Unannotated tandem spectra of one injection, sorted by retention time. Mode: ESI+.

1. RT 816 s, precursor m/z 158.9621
146.0849: 100; 93.0529: 32; 131.0548: 31; 144.0821: 29; 147.0810: 29; 90.9739: 28;
134.0962: 23; 145.0713: 10

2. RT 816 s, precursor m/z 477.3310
475.3268: 100; 477.3348: 79; 270.9753: 38; 464.4065: 28; 121.0173: 26; 211.1259: 26;
339.1906: 25; 216.9169: 24; 271.9903: 24; 135.0798: 23; 259.0095: 23; 135.0011: 22;
474.4577: 21; 447.3083: 21; 345.2654: 19; 109.1015: 18; 431.3531: 18; 256.2719: 17

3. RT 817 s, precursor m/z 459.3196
459.3257: 100; 457.3098: 56; 439.3464: 32; 399.3405: 30; 218.1143: 26; 421.2935: 26;
440.3649: 26; 226.9463: 24; 323.1651: 22; 417.2754: 22; 442.3802: 22; 392.9354: 21;
222.9584: 21; 220.1383: 20; 457.3692: 18; 184.8882: 17; 324.9026: 17; 123.1183: 17

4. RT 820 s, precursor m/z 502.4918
463.3510: 100; 502.4952: 98; 461.3369: 80; 462.3380: 49; 459.3123: 24; 243.9350: 23;
365.1320: 17; 227.9569: 14; 159.9729: 14; 500.4017: 13; 136.1065: 13; 218.9236: 13;
465.3476: 13; 150.1380: 12; 283.1736: 12; 455.9960: 12; 424.3550: 12; 386.9700: 11

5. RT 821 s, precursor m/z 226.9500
225.1391: 100; 111.0644: 79; 158.9650: 77; 199.1157: 77; 112.1071: 76; 147.0810: 76;
135.9648: 74; 198.1272: 74; 140.9882: 67; 110.1016: 65; 100.0807: 63; 225.2048: 63;
112.9643: 62; 109.1015: 60; 90.9758: 56; 139.9856: 56; 168.1477: 52; 167.0652: 51

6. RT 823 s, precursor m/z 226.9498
158.9650: 100; 143.9599: 74; 184.2096: 64; 168.1447: 63; 204.0236: 59; 97.0968: 56;
160.1112: 56; 202.9901: 55; 116.9742: 53; 187.1167: 53; 108.0811: 51; 109.0973: 50;
111.1173: 50; 194.1565: 50; 99.9652: 47; 118.9669: 47; 166.0634: 47; 210.1091: 46

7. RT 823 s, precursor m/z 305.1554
305.1571: 100; 303.1429: 10; 262.1836: 8; 288.1752: 7; 145.0556: 6; 261.1405: 5;
236.9849: 4

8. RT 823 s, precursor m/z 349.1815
349.1832: 100; 243.2141: 13; 216.9256: 10; 347.1353: 10; 227.0872: 8; 308.2748: 7;
347.2725: 7; 328.9689: 7; 336.1659: 7; 347.1798: 6; 347.3281: 6; 207.1024: 4

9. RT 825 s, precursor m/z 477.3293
270.9761: 100; 477.3304: 95; 228.2354: 68; 256.2622: 60; 475.3436: 49; 135.0043: 45;
435.9993: 38; 424.4534: 28; 474.8177: 28; 129.9867: 27; 272.9754: 27; 320.1243: 27;
433.2981: 27; 161.0142: 24; 409.3375: 23; 216.9228: 23; 248.9117: 22; 284.2877: 22

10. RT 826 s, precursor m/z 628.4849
560.5005: 100; 561.5061: 28; 150.1281: 25; 562.5070: 20; 152.1395: 7; 495.8432: 7;
327.2437: 7; 226.9521: 7; 134.0986: 7; 157.0439: 7; 311.2000: 7; 561.7425: 7;
220.1327: 7; 151.1330: 7; 257.1586: 7; 285.9233: 7; 232.9037: 7; 540.8832: 7

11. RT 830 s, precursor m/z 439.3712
439.3765: 100; 437.2461: 11; 135.0009: 9; 109.1076: 5; 437.3550: 5; 216.9195: 4;
270.3082: 4; 173.1413: 4; 221.1550: 4; 259.9132: 4; 107.9714: 4; 329.2972: 4;
426.2751: 4; 177.0917: 4; 394.4396: 4; 282.3096: 4; 217.2010: 3; 303.9395: 3

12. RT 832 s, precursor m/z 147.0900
135.1039: 100; 134.0961: 32; 121.9654: 12; 120.0782: 12; 105.9527: 11; 123.9634: 10;
103.9547: 9; 133.9620: 7; 136.1080: 4; 108.0791: 3; 131.9648: 3; 134.9611: 3;
118.0649: 3; 119.0712: 3; 122.0935: 3; 91.0536: 3; 131.0620: 3; 92.0497: 3

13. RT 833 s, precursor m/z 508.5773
508.5798: 100; 465.3695: 16; 466.3726: 7; 270.3150: 5; 354.8911: 4; 285.3545: 4;
506.3267: 4; 506.5237: 4; 492.5392: 4; 243.9397: 3; 270.9896: 3; 506.5775: 3;
257.2573: 3; 304.9018: 3; 340.9119: 3; 304.9782: 3; 464.3472: 3; 372.8427: 3

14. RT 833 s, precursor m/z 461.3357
461.3353: 100; 459.3978: 16; 226.9532: 13; 459.3340: 13; 243.9380: 13; 150.1282: 12;
264.2373: 12; 265.9656: 10; 150.9780: 9; 389.2439: 9; 258.9167: 9; 421.3264: 9;
459.1760: 9; 135.0011: 8; 200.9538: 8; 458.6686: 8; 168.8915: 8; 254.2527: 7

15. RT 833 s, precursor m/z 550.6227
550.6273: 100; 135.0025: 13; 226.9455: 10; 298.3463: 9; 508.9633: 8; 547.4239: 8;
548.4581: 7; 158.9725: 7; 136.0022: 7; 345.9240: 7; 548.5807: 7; 135.1027: 6;
176.0606: 6; 548.6912: 6; 507.4379: 6; 136.9133: 5; 438.8003: 5; 415.3184: 5

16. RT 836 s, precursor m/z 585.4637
585.4683: 100; 315.0059: 22; 150.1278: 22; 583.4928: 22; 135.0031: 21; 158.9650: 19;
542.5270: 17; 448.9431: 16; 253.1813: 14; 223.1309: 13; 451.3541: 13; 226.9478: 13;
201.0893: 13; 360.1632: 12; 544.4061: 12; 405.0603: 12; 530.3902: 12; 239.9015: 12

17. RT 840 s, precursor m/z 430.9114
226.9512: 100; 158.9609: 11; 227.9548: 10; 412.3505: 9; 429.3252: 8; 140.9810: 8;
385.7960: 8; 213.1055: 7; 429.3713: 7; 371.2149: 6; 90.9758: 6; 159.9652: 6;
362.9263: 6; 389.0395: 6; 228.9505: 6; 373.3422: 6; 129.9843: 6; 312.2959: 6

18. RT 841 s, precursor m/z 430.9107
226.9512: 100; 429.3093: 17; 158.9619: 16; 362.9369: 14; 229.9573: 11; 226.9972: 10;
429.1936: 10; 265.9577: 9; 180.9396: 9; 391.1187: 9; 162.0435: 8; 322.9647: 8;
428.3035: 7; 346.9832: 7; 428.9957: 6; 227.0542: 5; 428.0111: 5

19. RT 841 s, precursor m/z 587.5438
587.5467: 100; 585.4659: 23; 150.1250: 20; 450.8464: 19; 571.8239: 12; 173.0759: 10;
382.8657: 9; 585.0297: 9; 521.3532: 9; 499.4483: 9; 545.3579: 9; 425.3964: 9;
137.1275: 8; 449.9468: 8; 299.1669: 8; 315.0060: 8; 216.9284: 8; 530.7656: 8

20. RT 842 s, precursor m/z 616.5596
616.5595: 100; 614.4449: 27; 174.0828: 16; 175.9627: 16; 95.0892: 15; 411.9745: 15;
152.1319: 14; 614.5977: 14; 150.1281: 14; 136.1109: 13; 597.4495: 13; 296.1795: 13;
226.9533: 13; 278.2081: 13; 613.4058: 13; 304.2762: 12; 490.1917: 12; 570.0358: 12

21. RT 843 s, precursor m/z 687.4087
687.4121: 100; 617.5200: 41; 150.1274: 29; 618.5097: 29; 685.4586: 20; 619.5203: 19;
685.5202: 19; 135.0069: 18; 322.2640: 15; 270.9795: 14; 372.2238: 13; 210.0744: 12;
315.0005: 12; 481.9210: 12; 136.1109: 12; 626.8314: 12; 359.2261: 11; 549.9128: 11

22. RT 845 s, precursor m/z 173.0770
173.0788: 100; 135.1075: 13; 159.0905: 10; 134.0938: 7; 160.0963: 6; 144.0818: 6;
103.0511: 6; 143.0683: 5; 157.0739: 5; 145.0821: 5; 150.9707: 5

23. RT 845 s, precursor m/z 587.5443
587.5483: 100; 585.5278: 8; 315.0005: 7; 585.5634: 7; 226.9510: 7; 585.4958: 6;
432.8754: 4; 518.9343: 4; 302.1971: 4; 227.9519: 4; 343.2271: 4; 135.0034: 4;
298.1525: 4; 433.0079: 4; 193.1208: 4; 244.9772: 4; 546.9769: 4; 326.9867: 4

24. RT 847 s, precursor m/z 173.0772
173.0774: 100; 135.1017: 12; 123.0830: 9; 143.0564: 7; 145.0797: 7; 91.0498: 7;
147.0931: 7; 159.0934: 7; 120.0832: 6; 132.0689: 4

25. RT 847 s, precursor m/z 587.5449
587.5460: 100; 150.1278: 12; 265.9612: 6; 585.5067: 5; 585.4631: 5; 315.0065: 4;
261.1182: 4; 584.4952: 4; 124.0454: 4; 584.9003: 4; 418.9278: 4; 375.2866: 4;
217.1033: 3; 303.2083: 3; 243.9442: 3; 244.9711: 3; 462.7610: 3; 386.1989: 3

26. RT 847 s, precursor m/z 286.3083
286.3102: 100; 245.8752: 13; 284.2932: 13; 158.9650: 12; 219.0502: 8; 215.0567: 8;
273.1397: 7; 217.1029: 7; 219.9259: 7

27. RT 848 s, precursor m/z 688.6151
688.6216: 100; 685.5310: 31; 686.5202: 30; 685.5941: 24; 135.0033: 23; 414.9571: 18;
618.5226: 18; 313.1933: 17; 149.1348: 16; 158.9624: 15; 150.1274: 14; 352.8915: 14;
369.3382: 14; 617.5195: 14; 184.0691: 13; 244.9771: 13; 248.8361: 13; 213.0125: 13

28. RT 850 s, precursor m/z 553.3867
550.6245: 100; 553.3886: 75; 551.6293: 58; 313.1781: 14; 508.5282: 11; 509.5406: 11;
314.1919: 9; 351.0800: 9; 429.3249: 9; 510.5528: 9; 551.8085: 8; 352.9012: 8;
494.2754: 8; 550.4701: 8; 164.9212: 7; 269.3174: 7; 507.5667: 7; 260.9568: 7

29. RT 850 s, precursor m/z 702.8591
226.9538: 100; 430.9184: 81; 563.5408: 67; 700.4849: 33; 184.0742: 32; 590.4133: 28;
294.9319: 26; 158.9644: 24; 198.1111: 24; 200.9477: 24; 309.2045: 24; 347.2756: 23;
268.9386: 23; 687.6738: 23; 564.3804: 22; 663.5222: 22; 419.1916: 22; 448.3012: 22

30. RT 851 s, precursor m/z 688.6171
688.6157: 100; 135.0017: 31; 617.5092: 26; 618.5255: 18; 622.9506: 18; 685.4303: 18;
297.1392: 17; 511.9257: 17; 686.4420: 17; 129.9852: 17; 216.9899: 17; 384.2024: 17;
244.9800: 16; 405.1918: 16; 313.1754: 16; 455.9994: 16; 554.8941: 16; 648.3894: 16

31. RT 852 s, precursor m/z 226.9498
211.1289: 100; 111.1180: 93; 184.2098: 92; 197.1073: 84; 225.1959: 81; 158.9671: 79;
225.1429: 78; 107.0883: 75; 212.1248: 70; 199.1158: 67; 139.0595: 63; 188.1036: 62;
167.1785: 58; 186.2059: 55; 161.9778: 48

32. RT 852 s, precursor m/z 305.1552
305.1568: 100; 129.9822: 6; 260.1190: 3; 303.1252: 2; 264.2083: 2

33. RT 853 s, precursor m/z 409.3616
409.3657: 100; 270.9742: 9; 136.0090: 7; 375.2831: 6; 161.1329: 6; 226.9495: 5;
135.0035: 5; 263.1676: 5; 216.9259: 5; 407.3596: 5; 217.0958: 5; 107.0862: 5;
406.3913: 5; 225.1631: 4; 281.0075: 4; 274.9750: 4; 407.2986: 4; 283.0731: 4

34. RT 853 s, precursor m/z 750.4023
709.3809: 100; 711.3801: 67; 710.3849: 61; 712.3828: 21; 748.5400: 12; 613.8897: 10;
710.2917: 9; 693.3354: 9; 694.3439: 8; 695.3548: 8; 750.4111: 7; 111.1190: 7;
523.6057: 7; 158.9641: 7; 138.1410: 7; 342.8623: 7; 409.2046: 6; 202.9932: 6

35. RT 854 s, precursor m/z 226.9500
158.9659: 100; 184.2019: 80; 168.1812: 53; 211.1147: 50; 111.1191: 45; 121.1062: 44;
167.0604: 44; 143.1638: 41; 185.2135: 41; 225.2082: 41; 90.9778: 39; 182.0873: 39;
210.1125: 38; 142.1571: 37; 208.1726: 35; 183.0880: 32; 225.1442: 32; 174.1252: 20

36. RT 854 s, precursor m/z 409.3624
409.3655: 100; 270.9814: 19; 150.1358: 10; 144.0892: 9; 216.9199: 9; 172.1168: 9;
407.2131: 8; 244.0565: 8; 187.1470: 8; 135.0044: 7; 407.3473: 7; 238.2186: 7;
339.0409: 7; 341.2800: 7; 363.1575: 7; 178.1718: 7; 283.2308: 7; 226.9528: 6

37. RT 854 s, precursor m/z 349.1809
349.1857: 100; 129.9914: 13; 321.1582: 12; 293.1844: 12; 202.9934: 11; 347.1673: 9;
347.3140: 7; 309.1952: 6

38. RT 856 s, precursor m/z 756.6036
712.3836: 100; 711.3777: 63; 713.3865: 32; 689.6326: 29; 688.6174: 22; 619.5139: 19;
305.8726: 14; 620.5332: 14; 695.3411: 12; 289.0718: 11; 631.4306: 11; 692.0989: 10;
696.3438: 10; 488.8720: 10; 132.9901: 10; 158.9603: 10; 754.5705: 10; 500.4338: 10

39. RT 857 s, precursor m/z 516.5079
516.5115: 100; 158.9661: 28; 226.9512: 20; 514.5324: 18; 175.9520: 18; 244.9591: 16;
243.9445: 14; 252.8905: 14; 150.1212: 14; 381.2874: 13; 404.8928: 13; 213.0509: 13;
135.0037: 13; 321.2368: 12; 237.1050: 12; 379.9262: 12; 513.4329: 12; 242.9200: 11

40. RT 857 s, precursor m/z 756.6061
712.3815: 100; 711.3841: 81; 713.3862: 46; 688.6246: 41; 226.9536: 23; 714.3790: 23;
696.3524: 20; 619.5242: 20; 753.5775: 20; 158.9637: 19; 150.1246: 16; 620.5176: 14;
689.6219: 14; 754.5163: 14; 136.1239: 13; 754.5953: 13; 556.9607: 11; 464.8707: 11

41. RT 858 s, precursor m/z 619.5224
616.5637: 100; 135.0017: 85; 619.5211: 67; 540.0010: 56; 617.5662: 53; 413.9793: 48;
617.4655: 44; 228.9749: 36; 291.9107: 35; 604.4099: 35; 308.9395: 33; 329.1802: 32;
373.9813: 32; 615.6664: 32; 150.1283: 31; 578.3935: 31; 228.9056: 30; 393.9655: 30

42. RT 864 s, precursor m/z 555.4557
555.4603: 100; 552.6349: 12; 270.9747: 11; 516.5171: 10; 352.8940: 9; 216.9232: 8;
545.6659: 7; 552.5306: 7; 553.4630: 6; 280.2843: 6; 362.9229: 6; 363.1271: 6;
129.9823: 6; 336.9297: 6; 497.2462: 6; 105.0693: 6; 241.0993: 6; 218.9219: 6

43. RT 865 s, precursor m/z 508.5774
508.5810: 100; 270.3163: 4; 370.9233: 3; 492.4749: 2; 313.1376: 2; 90.9740: 2;
466.3736: 2; 200.2071: 2; 347.1174: 2; 236.2414: 2; 239.9696: 2; 468.3871: 2;
255.2442: 2; 268.3036: 2; 301.1882: 2; 260.9481: 2; 381.2794: 2; 254.2848: 2

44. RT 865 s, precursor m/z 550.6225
550.6294: 100; 547.4342: 10; 298.3460: 8; 548.4275: 7; 548.5953: 6; 135.0013: 5;
534.5405: 5; 412.8624: 5; 265.9551: 5; 264.2894: 4; 298.3076: 4; 368.9299: 4;
226.9527: 4; 450.2307: 4; 540.9111: 4; 284.2868: 4; 467.5433: 4; 227.2077: 4

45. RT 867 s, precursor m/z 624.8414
622.0294: 100; 352.9008: 18; 623.0372: 18; 341.2046: 17; 355.8932: 16; 311.2921: 16;
539.9965: 15; 430.9065: 15; 477.9900: 14; 158.9658: 14; 135.0025: 14; 226.9468: 13;
414.9944: 12; 214.9898: 12; 415.9740: 11; 422.8818: 11; 325.1761: 11; 420.8900: 11

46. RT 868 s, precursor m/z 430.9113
226.9517: 100; 158.9615: 27; 227.9520: 20; 151.1346: 12; 228.9600: 10; 429.3261: 10;
428.2216: 10; 277.9665: 9; 294.9413: 9; 226.8146: 9; 412.0155: 8; 342.1441: 7;
232.9551: 7; 397.1802: 7; 399.1937: 7; 429.2972: 6; 428.3169: 6; 235.1992: 5

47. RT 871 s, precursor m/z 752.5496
752.5577: 100; 749.5264: 33; 150.1295: 31; 710.3860: 28; 226.9555: 25; 709.3829: 23;
711.3717: 22; 164.0079: 22; 709.5096: 21; 120.9688: 19; 748.5133: 18; 712.3766: 17;
589.5604: 17; 184.0750: 12; 420.8887: 12; 151.1320: 11; 362.9203: 11; 510.2941: 10

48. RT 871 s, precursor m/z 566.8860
226.9510: 100; 362.9248: 82; 158.9649: 67; 430.9136: 45; 294.9397: 26; 364.9309: 23;
227.9583: 21; 498.9098: 16; 529.0123: 15; 508.5961: 14; 563.6265: 13; 564.6523: 13;
295.9338: 13; 525.0237: 13; 463.2415: 12; 304.1903: 12; 201.1037: 11; 431.9275: 11

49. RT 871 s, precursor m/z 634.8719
226.9519: 100; 362.9296: 63; 430.9174: 43; 158.9632: 37; 498.9063: 16; 363.9232: 15;
596.4177: 13; 431.9244: 13; 150.1260: 12; 176.1137: 12; 283.2615: 12; 294.9458: 12;
380.2271: 12; 135.0037: 11; 227.9523: 11; 352.8887: 11; 347.2214: 11; 206.9025: 11

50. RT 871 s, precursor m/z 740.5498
740.5607: 100; 200.9533: 31; 726.5788: 31; 226.9542: 30; 537.9253: 27; 469.9392: 26;
738.5210: 23; 736.5512: 19; 158.9637: 19; 447.9006: 16; 535.2883: 16; 604.7971: 15;
608.8750: 15; 451.2534: 15; 164.0086: 15; 362.9222: 14; 401.9403: 14; 697.5192: 14

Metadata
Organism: Actinomyces bovis
Acquired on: maXis
Preparation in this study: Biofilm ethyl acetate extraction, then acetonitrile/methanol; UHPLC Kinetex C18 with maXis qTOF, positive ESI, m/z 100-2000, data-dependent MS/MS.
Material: biofilm extract
Data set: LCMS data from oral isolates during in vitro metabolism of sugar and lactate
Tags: oral bacteria
Repository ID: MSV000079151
